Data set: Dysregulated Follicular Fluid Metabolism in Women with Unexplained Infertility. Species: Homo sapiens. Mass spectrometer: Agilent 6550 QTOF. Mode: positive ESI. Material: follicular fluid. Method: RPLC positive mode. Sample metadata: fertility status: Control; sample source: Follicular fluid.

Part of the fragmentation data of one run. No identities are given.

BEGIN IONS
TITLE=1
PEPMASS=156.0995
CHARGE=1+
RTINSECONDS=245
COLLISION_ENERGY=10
110.095 12
111.102 2
156.100 100
END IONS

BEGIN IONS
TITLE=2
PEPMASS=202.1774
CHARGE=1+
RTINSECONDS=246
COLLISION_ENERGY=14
102.090 61
103.092 3
112.965 3
113.102 2
113.974 3
121.101 2
123.115 3
131.067 1
133.104 1
140.047 2
141.109 3
143.001 2
144.061 2
146.112 2
158.061 8
159.089 7
159.115 2
160.109 3
173.111 1
175.086 1
202.177 100
END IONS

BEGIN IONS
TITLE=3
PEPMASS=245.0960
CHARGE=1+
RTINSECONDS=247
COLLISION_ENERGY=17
111.077 2
115.051 5
117.975 5
118.063 16
120.078 9
128.962 5
129.019 8
129.992 5
130.063 11
132.078 8
135.076 4
142.061 3
143.074 7
144.078 25
146.058 88
153.045 2
154.070 7
158.093 3
159.089 48
169.071 4
170.057 12
187.002 2
187.084 7
188.067 100
189.032 2
201.098 14
245.096 53
END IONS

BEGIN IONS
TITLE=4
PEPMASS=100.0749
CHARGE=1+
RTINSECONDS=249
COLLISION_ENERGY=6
100.074 100
END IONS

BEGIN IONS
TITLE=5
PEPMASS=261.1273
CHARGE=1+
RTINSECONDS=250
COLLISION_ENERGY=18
106.079 1
109.096 1
115.003 3
116.986 3
121.098 2
123.996 2
128.068 1
130.975 1
145.011 1
148.037 1
151.109 2
155.959 1
157.096 1
157.127 2
159.059 1
164.086 1
169.991 2
172.014 2
174.019 2
175.083 2
177.061 1
183.075 1
184.042 3
185.053 1
190.091 1
202.120 2
202.989 1
207.093 1
227.142 2
245.077 1
261.127 100
END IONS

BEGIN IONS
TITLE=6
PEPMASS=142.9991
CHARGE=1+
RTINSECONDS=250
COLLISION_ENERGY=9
100.035 58
101.058 53
101.930 56
102.052 27
102.087 27
102.997 100
111.043 80
115.050 36
115.978 14
117.053 36
118.062 33
END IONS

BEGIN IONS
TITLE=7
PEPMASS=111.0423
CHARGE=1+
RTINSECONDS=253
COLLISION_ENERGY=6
110.033 1
110.095 14
111.042 100
111.079 8
111.099 5
END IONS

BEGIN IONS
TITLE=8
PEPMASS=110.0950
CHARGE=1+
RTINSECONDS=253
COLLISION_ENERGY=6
108.077 1
110.095 100
END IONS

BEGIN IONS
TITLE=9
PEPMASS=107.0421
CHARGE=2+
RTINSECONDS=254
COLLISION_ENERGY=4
109.068 5
109.099 83
110.058 32
110.070 6
110.093 100
END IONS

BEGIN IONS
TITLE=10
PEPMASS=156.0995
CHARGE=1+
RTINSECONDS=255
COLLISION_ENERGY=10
110.095 9
111.102 2
156.100 100
END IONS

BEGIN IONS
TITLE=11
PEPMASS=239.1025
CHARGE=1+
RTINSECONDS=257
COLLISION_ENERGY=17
100.074 3
112.100 5
113.104 2
113.973 4
120.007 1
128.030 2
130.025 2
131.115 23
134.086 1
138.961 3
138.982 1
139.118 3
141.133 2
143.114 5
144.040 1
147.043 2
152.034 7
153.045 1
159.999 1
161.025 2
162.973 1
164.140 3
179.983 2
180.985 2
181.982 2
182.162 3
182.967 2
183.066 1
192.055 6
193.080 2
194.045 2
197.076 4
221.090 3
221.136 1
222.058 3
239.102 100
END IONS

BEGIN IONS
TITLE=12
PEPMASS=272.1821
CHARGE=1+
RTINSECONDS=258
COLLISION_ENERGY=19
101.059 8
101.105 8
102.090 8
109.060 15
109.098 15
110.099 8
111.077 6
114.090 13
115.036 36
121.097 10
123.078 6
123.114 100
124.116 5
130.073 5
131.083 5
133.046 16
137.093 5
141.068 10
141.084 10
149.039 5
151.105 7
151.919 6
156.926 10
159.079 10
159.114 11
167.102 7
169.044 5
172.930 6
174.107 5
199.083 6
209.160 8
214.857 6
227.172 31
237.123 6
239.126 5
272.181 74
END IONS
